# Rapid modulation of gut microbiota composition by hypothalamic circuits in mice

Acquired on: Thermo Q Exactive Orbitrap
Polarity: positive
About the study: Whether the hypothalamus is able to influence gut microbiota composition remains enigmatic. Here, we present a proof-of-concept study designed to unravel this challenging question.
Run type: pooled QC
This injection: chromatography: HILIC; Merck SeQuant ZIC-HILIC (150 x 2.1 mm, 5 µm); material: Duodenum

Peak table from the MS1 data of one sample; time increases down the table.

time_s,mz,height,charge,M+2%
1165,155.9738,3.7e4,-,-
1165,141.9833,3.1e4,-,-
1165,191.9281,2.8e4,-,-
1165,236.9068,2.7e4,-,-
1165,77.0427,2.6e4,-,-
1165,152.0220,2.5e4,-,-
1165,174.1125,2.2e4,-,-
1169,123.0553,6.0e5,-,-
1169,148.9934,4.2e5,-,-
1169,169.1335,2.0e4,-,-
1169,152.1182,1.9e4,-,-
1172,128.1433,2.0e4,-,-
1175,293.8956,3.8e4,-,-
1175,232.9118,2.7e4,-,-
1175,123.9714,2.5e4,-,-
1175,154.1226,2.0e4,-,-
1175,158.9220,1.9e4,-,-
1178,192.9444,2.8e5,-,-
1178,123.9408,2.5e5,-,-
1178,277.9217,7.0e4,-,-
1178,243.0020,3.4e4,-,-
1178,72.0445,2.8e4,-,-
1178,257.9337,2.6e4,-,-
1178,106.0394,2.5e4,-,-
1178,198.0042,2.3e4,-,-
1181,80.9480,1.2e5,-,-
1181,208.9183,1.0e5,-,-
1181,126.1277,2.7e4,-,-
1181,146.0964,2.2e4,-,-
1181,85.0607,2.1e4,-,-
1185,168.1018,2.0e4,-,-
1188,131.1291,2.3e5,-,-
1188,140.1069,3.7e4,-,-
1191,201.9757,5.4e4,-,-
1191,92.0592,4.0e4,-,-
1191,172.0967,2.9e4,-,-
1194,104.0706,9.7e5,-,-
1194,72.0809,3.7e5,-,-
1194,62.0603,3.7e5,-,-
1194,61.0287,2.6e5,-,-
